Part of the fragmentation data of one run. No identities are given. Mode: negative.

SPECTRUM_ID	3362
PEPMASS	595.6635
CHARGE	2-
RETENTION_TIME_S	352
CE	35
picco 50.038: 11
picco 52.156: 10
picco 52.761: 9
picco 59.653: 10
picco 61.988: 12
picco 65.910: 10
picco 78.959: 46
picco 89.907: 12
picco 99.342: 11
picco 107.823: 10
picco 113.475: 11
picco 122.457: 13
picco 138.901: 14
picco 158.925: 29
picco 173.554: 19
picco 190.514: 12
picco 272.957: 16
picco 343.786: 12
picco 402.995: 22
picco 411.421: 11
picco 595.664: 100
picco 603.260: 14

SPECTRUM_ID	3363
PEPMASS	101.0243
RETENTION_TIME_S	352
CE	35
picco 51.479: 81
picco 62.473: 82
picco 64.803: 74
picco 72.826: 100
picco 81.874: 88
picco 87.643: 80
picco 93.760: 89
picco 97.855: 82

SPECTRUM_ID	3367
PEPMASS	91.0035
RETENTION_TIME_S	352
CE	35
picco 50.731: 90
picco 51.800: 88
picco 60.924: 100
picco 73.098: 82
picco 85.141: 88

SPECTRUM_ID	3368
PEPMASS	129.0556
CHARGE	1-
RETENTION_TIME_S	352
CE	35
picco 58.205: 68
picco 58.566: 78
picco 59.165: 82
picco 59.641: 66
picco 61.988: 100
picco 65.468: 78
picco 76.937: 69
picco 113.183: 76
picco 118.385: 71

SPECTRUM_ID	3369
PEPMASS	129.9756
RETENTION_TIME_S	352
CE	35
picco 61.988: 100

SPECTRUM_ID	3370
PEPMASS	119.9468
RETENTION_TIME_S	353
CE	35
picco 55.526: 6
picco 57.096: 6
picco 61.988: 100
picco 74.909: 6
picco 75.632: 6
picco 77.114: 7
picco 79.779: 7
picco 104.760: 8
picco 112.520: 8
picco 112.918: 6

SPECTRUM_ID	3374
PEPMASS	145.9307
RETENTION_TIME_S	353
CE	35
picco 50.050: 24
picco 59.013: 26
picco 61.988: 100
picco 86.088: 26
picco 119.150: 27

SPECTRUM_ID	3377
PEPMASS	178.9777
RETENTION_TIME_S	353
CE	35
picco 53.996: 20
picco 55.947: 22
picco 90.998: 87
picco 115.071: 23
picco 134.988: 100
picco 160.013: 22

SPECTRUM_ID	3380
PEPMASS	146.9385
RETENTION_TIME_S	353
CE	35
picco 61.988: 100

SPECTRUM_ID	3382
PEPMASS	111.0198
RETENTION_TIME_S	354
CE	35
picco 50.426: 100
picco 50.634: 100
picco 51.304: 86
picco 52.726: 79
picco 62.527: 78
picco 63.095: 76
picco 65.526: 94
picco 72.005: 94
picco 72.473: 91
picco 78.392: 78
picco 84.759: 85
picco 85.573: 88
picco 98.287: 98
picco 108.795: 93

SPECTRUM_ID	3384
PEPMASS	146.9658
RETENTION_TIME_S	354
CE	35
picco 61.988: 100

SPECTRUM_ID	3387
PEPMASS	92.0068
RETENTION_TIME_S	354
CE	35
picco 58.416: 96
picco 60.835: 81
picco 60.935: 82
picco 66.858: 80
picco 67.288: 89
picco 75.436: 100

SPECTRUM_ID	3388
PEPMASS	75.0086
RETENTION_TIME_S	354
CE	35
picco 75.008: 100

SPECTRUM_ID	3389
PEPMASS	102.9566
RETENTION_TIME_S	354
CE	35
picco 51.920: 100
picco 55.175: 77
picco 60.470: 89
picco 66.483: 80
picco 67.355: 81
picco 69.400: 83
picco 73.049: 92
picco 79.623: 95
picco 81.612: 79

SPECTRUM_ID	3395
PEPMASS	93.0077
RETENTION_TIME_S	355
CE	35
picco 52.676: 72
picco 66.955: 75
picco 68.397: 80
picco 75.761: 74
picco 79.802: 86
picco 86.079: 76
picco 87.674: 85
picco 87.676: 100

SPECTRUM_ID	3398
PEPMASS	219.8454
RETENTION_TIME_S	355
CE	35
picco 64.944: 93
picco 85.694: 100
picco 92.455: 88
picco 99.003: 91
picco 112.059: 98
picco 123.580: 96
picco 174.348: 99

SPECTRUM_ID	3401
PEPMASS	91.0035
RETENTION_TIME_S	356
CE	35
picco 59.098: 89
picco 59.860: 83
picco 62.527: 92
picco 63.379: 100
picco 82.626: 86
picco 86.001: 93

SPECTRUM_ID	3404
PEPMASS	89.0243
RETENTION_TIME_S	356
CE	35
picco 50.148: 15
picco 50.217: 16
picco 51.087: 14
picco 55.173: 14
picco 61.167: 14
picco 62.366: 15
picco 65.862: 15
picco 70.974: 14
picco 76.021: 14
picco 79.708: 15
picco 89.024: 100

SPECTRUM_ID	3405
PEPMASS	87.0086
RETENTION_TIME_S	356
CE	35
picco 50.363: 100
picco 53.222: 87
picco 54.052: 84
picco 54.358: 90
picco 68.296: 97
picco 80.309: 97

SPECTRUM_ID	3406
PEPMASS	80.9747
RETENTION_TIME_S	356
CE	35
picco 50.292: 81
picco 50.301: 75
picco 51.763: 85
picco 55.152: 76
picco 57.585: 82
picco 60.346: 100
picco 60.530: 93
picco 75.933: 100
picco 76.033: 95

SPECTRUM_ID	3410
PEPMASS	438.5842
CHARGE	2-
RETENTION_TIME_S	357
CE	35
picco 64.051: 25
picco 78.959: 100
picco 83.222: 25
picco 95.167: 25
picco 100.463: 24
picco 111.019: 31
picco 112.240: 25
picco 128.035: 71
picco 154.355: 27
picco 158.925: 33
picco 170.972: 36
picco 206.093: 25
picco 272.956: 37
picco 345.130: 46
picco 396.304: 27
picco 402.995: 50
picco 411.005: 25
picco 438.585: 38
picco 448.858: 30
picco 607.957: 33
picco 799.425: 34
picco 867.225: 34

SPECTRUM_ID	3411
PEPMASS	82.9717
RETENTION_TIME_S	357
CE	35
picco 50.649: 76
picco 54.999: 100
picco 60.055: 74
picco 78.117: 75

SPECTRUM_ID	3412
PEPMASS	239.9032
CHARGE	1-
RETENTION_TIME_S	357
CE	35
picco 52.611: 83
picco 58.873: 80
picco 64.714: 83
picco 79.924: 82
picco 109.311: 86
picco 133.230: 86
picco 141.025: 91
picco 179.680: 82
picco 188.453: 89
picco 200.335: 100

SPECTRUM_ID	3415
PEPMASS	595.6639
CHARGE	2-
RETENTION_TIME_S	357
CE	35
picco 54.026: 12
picco 54.267: 11
picco 54.410: 11
picco 68.704: 12
picco 72.733: 12
picco 78.959: 43
picco 109.023: 13
picco 111.076: 14
picco 111.080: 12
picco 123.348: 11
picco 129.975: 18
picco 145.479: 11
picco 158.924: 23
picco 173.554: 25
picco 183.195: 13
picco 356.200: 12
picco 363.483: 13
picco 375.284: 12
picco 402.995: 21
picco 595.663: 100
picco 603.262: 14
picco 622.351: 12
picco 778.790: 14
picco 986.436: 14
picco 1018.696: 12
picco 1036.748: 13
picco 1074.267: 15
picco 1121.398: 13

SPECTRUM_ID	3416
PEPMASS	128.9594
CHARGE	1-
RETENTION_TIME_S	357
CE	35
picco 59.836: 95
picco 71.827: 68
picco 80.602: 78
picco 81.486: 72
picco 98.939: 100
picco 99.587: 82
picco 110.800: 75
picco 125.984: 68

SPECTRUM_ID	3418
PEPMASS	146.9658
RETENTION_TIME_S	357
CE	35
picco 61.988: 100

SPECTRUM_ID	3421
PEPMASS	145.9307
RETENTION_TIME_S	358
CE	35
picco 52.461: 29
picco 54.554: 22
picco 54.669: 20
picco 58.665: 23
picco 58.980: 23
picco 61.988: 100
picco 62.550: 23
picco 101.717: 21
picco 109.069: 23
picco 110.592: 22
picco 112.778: 22

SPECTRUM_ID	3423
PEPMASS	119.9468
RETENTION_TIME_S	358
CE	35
picco 61.988: 100
picco 71.068: 7
picco 79.016: 7
picco 97.918: 7
picco 109.113: 6

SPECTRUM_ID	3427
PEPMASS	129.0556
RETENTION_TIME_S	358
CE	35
picco 61.988: 99
picco 65.367: 78
picco 96.528: 100

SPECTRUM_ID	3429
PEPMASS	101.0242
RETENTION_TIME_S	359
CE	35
picco 53.403: 75
picco 56.199: 73
picco 69.361: 74
picco 83.880: 100
picco 84.541: 79
picco 89.166: 81

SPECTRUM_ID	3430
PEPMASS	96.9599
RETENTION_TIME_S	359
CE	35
picco 56.222: 7
picco 63.334: 7
picco 75.243: 8
picco 78.959: 87
picco 79.957: 40
picco 80.255: 8
picco 80.512: 8
picco 96.960: 100

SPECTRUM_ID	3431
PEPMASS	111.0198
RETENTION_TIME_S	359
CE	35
picco 55.563: 87
picco 58.441: 85
picco 68.514: 90
picco 101.369: 100
picco 109.484: 93

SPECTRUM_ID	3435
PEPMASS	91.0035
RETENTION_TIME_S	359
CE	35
picco 50.472: 92
picco 51.154: 80
picco 52.650: 76
picco 56.625: 85
picco 73.095: 100
picco 81.027: 89
picco 82.819: 85

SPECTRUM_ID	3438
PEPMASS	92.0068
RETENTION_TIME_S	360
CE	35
picco 52.836: 93
picco 54.017: 98
picco 59.490: 98
picco 60.877: 99
picco 65.034: 100
picco 65.927: 90

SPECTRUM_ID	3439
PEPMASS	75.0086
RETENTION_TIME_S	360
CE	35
picco 52.580: 14
picco 60.279: 14
picco 65.028: 15
picco 65.788: 14
picco 67.796: 14
picco 68.282: 18
picco 75.008: 100

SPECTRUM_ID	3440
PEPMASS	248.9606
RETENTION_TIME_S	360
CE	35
picco 50.030: 8
picco 92.919: 10
picco 112.985: 100
picco 136.909: 7

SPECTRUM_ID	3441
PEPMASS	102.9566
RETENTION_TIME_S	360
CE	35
picco 66.140: 92
picco 69.495: 94
picco 77.904: 100
picco 81.740: 93
picco 86.459: 100
picco 93.439: 88
picco 101.371: 89

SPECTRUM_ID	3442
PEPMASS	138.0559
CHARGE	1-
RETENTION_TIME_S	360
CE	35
picco 51.347: 80
picco 55.427: 83
picco 56.691: 91
picco 75.657: 92
picco 77.413: 79
picco 85.727: 97
picco 85.850: 82
picco 88.129: 90
picco 109.471: 100
picco 114.003: 87
picco 123.032: 99

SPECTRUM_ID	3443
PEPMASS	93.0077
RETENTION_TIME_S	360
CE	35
picco 57.451: 89
picco 58.649: 77
picco 61.715: 82
picco 62.483: 100

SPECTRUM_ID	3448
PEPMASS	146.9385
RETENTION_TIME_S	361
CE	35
picco 61.988: 100

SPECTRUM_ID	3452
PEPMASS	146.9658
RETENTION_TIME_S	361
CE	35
picco 61.988: 100

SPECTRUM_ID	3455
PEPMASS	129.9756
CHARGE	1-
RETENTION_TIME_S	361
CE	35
picco 61.988: 100

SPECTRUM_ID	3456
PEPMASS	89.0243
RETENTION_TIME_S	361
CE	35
picco 50.825: 11
picco 61.138: 12
picco 70.033: 13
picco 73.624: 13
picco 89.024: 100

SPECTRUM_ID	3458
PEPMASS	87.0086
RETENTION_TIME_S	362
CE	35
picco 50.290: 78
picco 55.098: 98
picco 57.239: 100
picco 57.663: 80
picco 62.399: 91

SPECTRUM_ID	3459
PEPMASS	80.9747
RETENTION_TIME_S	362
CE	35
picco 51.364: 96
picco 62.090: 90
picco 64.839: 85
picco 68.348: 100

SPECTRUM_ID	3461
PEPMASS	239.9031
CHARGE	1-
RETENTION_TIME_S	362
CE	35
picco 50.280: 83
picco 55.395: 91
picco 75.337: 96
picco 88.676: 100
picco 99.391: 84
picco 139.970: 83
picco 143.469: 97
picco 153.567: 84
picco 213.821: 87

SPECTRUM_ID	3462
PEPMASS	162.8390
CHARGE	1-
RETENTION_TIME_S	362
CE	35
picco 61.988: 100
picco 92.995: 61
picco 118.992: 64
picco 139.942: 53

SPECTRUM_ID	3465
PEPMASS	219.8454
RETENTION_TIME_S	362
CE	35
picco 66.339: 96
picco 68.529: 79
picco 84.940: 81
picco 109.776: 100
picco 111.436: 94
picco 136.789: 86
picco 195.450: 92

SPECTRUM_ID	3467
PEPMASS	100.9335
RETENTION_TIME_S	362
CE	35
picco 55.420: 91
picco 56.579: 100
picco 63.245: 90
picco 69.369: 80
picco 70.340: 80
picco 73.083: 85
picco 79.525: 79
picco 82.610: 77

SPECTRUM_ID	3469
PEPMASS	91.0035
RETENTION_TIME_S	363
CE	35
picco 54.874: 88
picco 70.416: 92
picco 73.631: 97
picco 81.625: 97
picco 83.792: 100

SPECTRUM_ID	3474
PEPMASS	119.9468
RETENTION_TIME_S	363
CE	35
picco 52.174: 8
picco 55.278: 9
picco 61.988: 100
picco 68.455: 8
picco 68.525: 7
picco 86.911: 10
picco 88.992: 10
picco 90.743: 7
picco 105.255: 8

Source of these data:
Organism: Vibrio cholerae
Instrument: Thermo Fusion Orbitrap
Method: rp neg
Material: bacterial cells
Strain: N16961 background
Sample: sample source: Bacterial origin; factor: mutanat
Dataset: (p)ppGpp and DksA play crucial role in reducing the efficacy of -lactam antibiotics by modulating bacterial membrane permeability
